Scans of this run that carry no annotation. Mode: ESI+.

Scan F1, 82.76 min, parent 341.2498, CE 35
MINOR [<10%]	307.1289
MAJOR [>50%]	325.2678

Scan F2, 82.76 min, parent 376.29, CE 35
MINOR [<10%]	112.9788 / 156.8465 / 165.1616 / 210.2063 / 234.2080 / 249.2406 / 291.2464 / 300.9509 / 311.1878 / 317.2791 / 331.1927 / 333.0378 / 357.4312 / 361.1281
MODERATE [10-50%]	225.2171 / 274.3417 / 279.7723 / 327.1606 / 345.1916
MAJOR [>50%]	341.2239 / 359.2182

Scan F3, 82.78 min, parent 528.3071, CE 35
MINOR [<10%]	467.3182
MAJOR [>50%]	387.3289 / 510.3080

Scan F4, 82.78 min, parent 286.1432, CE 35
MAJOR [>50%]	200.9987

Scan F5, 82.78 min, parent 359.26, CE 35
MINOR [<10%]	149.0200 / 163.1223 / 187.1001 / 228.1013 / 231.2236 / 232.9926 / 247.2907 / 274.2727 / 311.2429 / 312.1517 / 313.2646 / 315.2989 / 323.3276 / 327.1310
MODERATE [10-50%]	213.0504 / 251.1814 / 256.1907 / 265.3131 / 340.8292
MAJOR [>50%]	249.1499

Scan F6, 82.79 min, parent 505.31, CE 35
MINOR [<10%]	363.1632
MODERATE [10-50%]	487.1921
MAJOR [>50%]	364.3961

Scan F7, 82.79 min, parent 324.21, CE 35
MINOR [<10%]	212.2137
MAJOR [>50%]	268.1353

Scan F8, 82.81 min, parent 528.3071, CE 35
MINOR [<10%]	313.3334 / 467.3784
MAJOR [>50%]	387.3297 / 510.2712

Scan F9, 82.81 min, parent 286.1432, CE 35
MAJOR [>50%]	200.9785

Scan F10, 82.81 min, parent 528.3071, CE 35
MINOR [<10%]	314.3486 / 468.4031
MODERATE [10-50%]	387.4290 / 510.4190
MAJOR [>50%]	388.4327 / 511.2805

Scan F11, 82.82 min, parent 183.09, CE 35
MODERATE [10-50%]	128.8575 / 146.8174
MAJOR [>50%]	164.9680

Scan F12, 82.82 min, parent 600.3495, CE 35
MINOR [<10%]	310.2849 / 438.0055 / 515.4152 / 546.4271
MAJOR [>50%]	516.3691 / 564.2435 / 582.2205

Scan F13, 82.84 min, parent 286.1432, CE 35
MAJOR [>50%]	201.0010

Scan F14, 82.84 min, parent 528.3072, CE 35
MINOR [<10%]	467.3008 / 468.3928
MODERATE [10-50%]	387.3434
MAJOR [>50%]	388.4394 / 510.2781 / 511.3348

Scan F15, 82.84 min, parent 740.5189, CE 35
MAJOR [>50%]	599.6071

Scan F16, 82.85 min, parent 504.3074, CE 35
MINOR [<10%]	487.3576
MODERATE [10-50%]	363.3181
MAJOR [>50%]	364.3488

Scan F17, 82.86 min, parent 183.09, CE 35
MODERATE [10-50%]	128.9459
MAJOR [>50%]	146.8631 / 164.9021

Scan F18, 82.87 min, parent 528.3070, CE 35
MINOR [<10%]	313.3177 / 467.2708 / 468.3720
MODERATE [10-50%]	388.4025
MAJOR [>50%]	387.3369 / 510.2332 / 511.2396

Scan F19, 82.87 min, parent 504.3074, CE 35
MINOR [<10%]	487.3587
MAJOR [>50%]	364.3702

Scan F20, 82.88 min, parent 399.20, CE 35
MINOR [<10%]	241.1562 / 311.2383
MODERATE [10-50%]	286.2674
MAJOR [>50%]	382.2037

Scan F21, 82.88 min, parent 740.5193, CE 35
MAJOR [>50%]	599.5250

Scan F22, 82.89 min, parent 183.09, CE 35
MODERATE [10-50%]	128.9361 / 146.8447
MAJOR [>50%]	165.0126

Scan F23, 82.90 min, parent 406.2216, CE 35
MODERATE [10-50%]	184.0912 / 213.1414 / 237.1883 / 250.2936 / 259.1888 / 285.0445 / 294.1960 / 317.3548 / 319.0963 / 321.3551 / 334.2889 / 336.3312 / 337.0186 / 360.1678 / 363.3221 / 365.3476 / 374.4348 / 375.1190 / 388.9886 / 397.2576
MAJOR [>50%]	357.0038 / 388.3199

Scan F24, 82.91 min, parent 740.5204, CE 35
MAJOR [>50%]	599.5975

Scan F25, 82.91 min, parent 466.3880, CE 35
MODERATE [10-50%]	165.1664 / 171.0510 / 177.2295 / 188.9904 / 195.1897 / 207.0826 / 217.1521 / 231.1891 / 283.0305 / 314.7324 / 315.3672 / 323.1877 / 325.0100 / 344.1600 / 363.1982 / 366.3566 / 370.6898 / 406.6941 / 421.2790
MAJOR [>50%]	287.3199 / 305.2255 / 448.2997

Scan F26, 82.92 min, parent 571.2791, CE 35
MAJOR [>50%]	488.3224

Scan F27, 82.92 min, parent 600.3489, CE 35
MINOR [<10%]	487.3069 / 568.8078
MODERATE [10-50%]	546.4157
MAJOR [>50%]	516.4388 / 564.2576 / 582.2394

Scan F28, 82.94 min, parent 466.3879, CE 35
MODERATE [10-50%]	133.0614 / 171.0098 / 193.1126 / 194.9818 / 227.2711 / 249.0613 / 281.2296 / 283.0121 / 309.3089 / 311.3868 / 342.9490 / 351.2334 / 354.9438 / 366.6704 / 420.4781 / 433.3708 / 438.3615 / 448.0604 / 448.9909
MAJOR [>50%]	287.2382 / 305.2806 / 325.2014

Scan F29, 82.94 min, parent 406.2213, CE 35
MINOR [<10%]	269.0681
MODERATE [10-50%]	137.1271 / 175.0695 / 195.1055 / 265.2822 / 270.2104 / 328.2203 / 339.2507 / 345.2207 / 347.0193 / 357.4113 / 364.1523 / 367.1743 / 368.1462 / 368.8524 / 371.4353 / 375.2744 / 390.2517 / 392.3228
MAJOR [>50%]	370.1736 / 388.3618 / 389.1320

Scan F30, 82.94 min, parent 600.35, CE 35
MINOR [<10%]	487.2318 / 510.3361 / 546.4292
MAJOR [>50%]	516.4449 / 564.2986 / 582.2491

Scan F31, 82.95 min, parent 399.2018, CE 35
MINOR [<10%]	268.2227 / 280.1340 / 282.9656 / 311.2018 / 353.3630
MODERATE [10-50%]	381.2122
MAJOR [>50%]	286.2208 / 382.3219

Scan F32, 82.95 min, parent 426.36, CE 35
MINOR [<10%]	245.8728 / 254.1388 / 272.0854 / 304.2485 / 311.1456 / 318.2348 / 327.2378 / 327.9556 / 338.9541 / 357.0257 / 395.8530
MODERATE [10-50%]	265.2601 / 343.9848 / 408.2197
MAJOR [>50%]	367.3523

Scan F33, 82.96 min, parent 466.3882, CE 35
MODERATE [10-50%]	165.1241 / 170.9937 / 181.0360 / 189.0211 / 217.1125 / 223.0669 / 283.0549 / 295.2439 / 309.0913 / 311.0909 / 323.1905 / 325.1938 / 341.3799 / 351.1793 / 369.2454 / 417.8166 / 422.4496 / 435.2852 / 449.1361
MAJOR [>50%]	287.3336 / 305.2539 / 448.3483

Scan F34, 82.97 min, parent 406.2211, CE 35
MINOR [<10%]	195.1138 / 199.0715 / 214.8866 / 222.7958 / 241.2306 / 259.9466 / 277.0973 / 281.1675 / 283.7330 / 290.2124 / 314.7199 / 332.2047 / 360.0749 / 361.2511 / 365.1704 / 387.4395 / 389.2829 / 391.3312
MODERATE [10-50%]	253.2773 / 374.4256 / 378.3616
MAJOR [>50%]	388.2544

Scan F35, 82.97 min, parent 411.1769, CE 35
MINOR [<10%]	188.9809 / 203.1852 / 213.1940 / 298.1240 / 379.9868 / 392.2829
MODERATE [10-50%]	176.0619 / 217.0378 / 349.0587 / 393.4247
MAJOR [>50%]	216.0330

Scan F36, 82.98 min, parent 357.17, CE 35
MODERATE [10-50%]	338.3995 / 339.2874
MAJOR [>50%]	192.9794

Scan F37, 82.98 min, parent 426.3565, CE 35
MINOR [<10%]	135.1132 / 237.8773 / 256.1177 / 298.2191 / 316.8631 / 336.4175 / 339.9506 / 353.8866 / 411.4468
MODERATE [10-50%]	164.9124 / 202.9631 / 247.2120 / 265.0461 / 280.0807 / 311.3013 / 339.3007 / 366.8946 / 383.0773 / 392.2498 / 398.8753 / 407.8864
MAJOR [>50%]	408.6581

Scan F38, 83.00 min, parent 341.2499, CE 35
MINOR [<10%]	247.2588
MAJOR [>50%]	323.2805

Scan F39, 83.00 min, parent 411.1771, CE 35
MINOR [<10%]	176.1592 / 247.2497 / 297.9762 / 349.2510 / 380.1926 / 393.4526
MODERATE [10-50%]	217.1169
MAJOR [>50%]	216.0881

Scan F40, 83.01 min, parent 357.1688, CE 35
MINOR [<10%]	162.9884 / 244.2629 / 262.9679 / 265.2234 / 283.2327 / 307.3700
MODERATE [10-50%]	339.2626
MAJOR [>50%]	193.0589

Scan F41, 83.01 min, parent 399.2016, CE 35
MINOR [<10%]	297.3377 / 311.2673 / 371.2273
MODERATE [10-50%]	286.2655 / 381.2736
MAJOR [>50%]	382.3291

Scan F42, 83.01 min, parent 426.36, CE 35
MINOR [<10%]	144.1783 / 180.8671 / 253.1434 / 288.1999 / 339.2746 / 383.8630 / 385.0282 / 390.1615 / 399.3288 / 409.1654 / 410.2864
MODERATE [10-50%]	265.1932 / 405.4090 / 408.2933
MAJOR [>50%]	367.3394

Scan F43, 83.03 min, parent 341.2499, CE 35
MINOR [<10%]	247.2881
MAJOR [>50%]	323.2836

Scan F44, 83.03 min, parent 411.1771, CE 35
MINOR [<10%]	176.0060 / 202.9930 / 213.0726 / 247.1666 / 298.3569 / 380.0923 / 393.2587 / 396.0092
MODERATE [10-50%]	217.0831 / 349.2936
MAJOR [>50%]	216.0519

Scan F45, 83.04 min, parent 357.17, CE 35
MINOR [<10%]	133.0726 / 265.1683 / 321.1700
MODERATE [10-50%]	338.2903 / 339.3364
MAJOR [>50%]	193.1031

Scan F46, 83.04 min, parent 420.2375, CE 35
MINOR [<10%]	193.0703 / 195.0470 / 388.2029 / 402.2619
MAJOR [>50%]	356.9667

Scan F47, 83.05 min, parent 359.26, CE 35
MINOR [<10%]	194.9983 / 247.2628 / 251.2630 / 273.9578 / 311.2135 / 323.2750 / 327.3248
MODERATE [10-50%]	249.1682 / 265.2291
MAJOR [>50%]	341.2157

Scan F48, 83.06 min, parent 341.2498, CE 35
MINOR [<10%]	147.0039
MAJOR [>50%]	323.2656

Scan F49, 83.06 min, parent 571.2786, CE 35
MINOR [<10%]	357.1411 / 459.4058
MODERATE [10-50%]	183.8191 / 200.9241 / 243.0060 / 269.7379 / 433.4296 / 439.8038 / 455.4702 / 457.3140 / 458.3302 / 485.4347 / 486.4367 / 499.4174 / 509.2571 / 511.0967 / 521.3254 / 535.5010 / 552.3591 / 554.4294
MAJOR [>50%]	385.4230 / 553.1689

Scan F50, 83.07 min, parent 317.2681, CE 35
MINOR [<10%]	144.9282 / 177.1004 / 203.0773 / 213.0675 / 219.0140 / 221.1870 / 223.2135 / 225.2142 / 258.1152 / 261.0134 / 272.7253 / 273.9535 / 287.0644 / 299.6879 / 307.7424
MODERATE [10-50%]	210.2199 / 216.9834 / 236.1551 / 280.9885 / 289.2027 / 302.2009
MAJOR [>50%]	299.0430

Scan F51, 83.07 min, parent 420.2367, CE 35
MINOR [<10%]	193.1601 / 388.0883
MODERATE [10-50%]	195.0613
MAJOR [>50%]	357.0186

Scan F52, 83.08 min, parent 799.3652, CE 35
MINOR [<10%]	354.3286 / 440.5234 / 596.2850 / 616.2599 / 616.9211 / 669.4257 / 685.9758 / 687.7651 / 735.4023 / 753.4520
MODERATE [10-50%]	620.1936 / 636.8713 / 780.5684 / 781.5445
MAJOR [>50%]	411.2773

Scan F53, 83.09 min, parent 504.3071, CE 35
MINOR [<10%]	486.3252
MAJOR [>50%]	363.3122

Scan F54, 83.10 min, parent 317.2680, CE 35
MINOR [<10%]	155.0397 / 229.7458 / 243.1664 / 275.0175
MODERATE [10-50%]	241.2054 / 299.9852 / 302.2502 / 308.2909
MAJOR [>50%]	281.1910 / 299.1030

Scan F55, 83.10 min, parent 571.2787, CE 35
MINOR [<10%]	245.0698 / 329.3635 / 500.4600 / 515.6081 / 525.2709 / 539.2932 / 562.8774
MODERATE [10-50%]	201.0515 / 283.3263 / 353.3633 / 360.8486 / 386.3682 / 475.9117 / 485.3026 / 486.2898 / 499.4941 / 508.5509 / 552.3672 / 553.3945 / 554.3749
MAJOR [>50%]	286.2437 / 385.2435

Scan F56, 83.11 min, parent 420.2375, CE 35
MINOR [<10%]	276.1761 / 371.0787 / 375.1469 / 388.1423 / 389.0439 / 392.1759 / 405.2054
MODERATE [10-50%]	193.0256 / 195.0302 / 406.2349
MAJOR [>50%]	357.1806

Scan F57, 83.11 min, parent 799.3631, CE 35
MINOR [<10%]	243.2668 / 523.3914 / 582.4342 / 591.4440 / 597.1931 / 667.1127 / 743.8870 / 763.5524 / 764.4095
MODERATE [10-50%]	653.2822 / 767.6277 / 780.5554 / 781.5121
MAJOR [>50%]	411.2732

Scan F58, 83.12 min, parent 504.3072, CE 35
MINOR [<10%]	486.2440
MAJOR [>50%]	363.3035

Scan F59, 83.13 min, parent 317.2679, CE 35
MINOR [<10%]	107.0217 / 198.0931 / 207.2479 / 247.2423 / 301.3375
MODERATE [10-50%]	275.0024 / 289.2880 / 302.1933
MAJOR [>50%]	281.1271 / 299.1918

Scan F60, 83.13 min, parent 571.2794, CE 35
MINOR [<10%]	172.9813 / 184.0947 / 272.1913 / 314.2661 / 422.4205 / 484.8362 / 486.4455 / 498.3295 / 511.3618 / 535.9177 / 541.1749 / 549.6329 / 553.1655 / 554.1523
MODERATE [10-50%]	200.9348 / 386.4062 / 485.8265 / 499.2531 / 500.2584 / 552.4323
MAJOR [>50%]	286.2382 / 385.3904

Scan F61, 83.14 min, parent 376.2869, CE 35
MINOR [<10%]	137.0117 / 164.1957 / 193.0945 / 203.1961 / 205.0784 / 229.1641 / 259.2082 / 290.3536 / 298.9820 / 303.1503 / 309.2411 / 331.4009 / 346.2223
MODERATE [10-50%]	291.2801 / 332.2692 / 334.9421 / 336.1248 / 343.8000 / 359.2962 / 360.1181 / 361.2932
MAJOR [>50%]	341.2604

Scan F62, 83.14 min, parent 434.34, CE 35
MINOR [<10%]	193.1587 / 224.2428 / 280.1583 / 308.2749 / 401.9155 / 417.4406
MODERATE [10-50%]	225.1393 / 239.2383 / 252.2256 / 336.3106 / 357.1925
MAJOR [>50%]	238.1357

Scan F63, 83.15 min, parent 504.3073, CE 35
MINOR [<10%]	486.2411
MAJOR [>50%]	363.3094

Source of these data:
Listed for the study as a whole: food metagenome, blank sample
Instrument: LTQ-FT (Thermo Fisher Scientific)
Run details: organism: food metagenome; food: Pork sausage Vienna
Title: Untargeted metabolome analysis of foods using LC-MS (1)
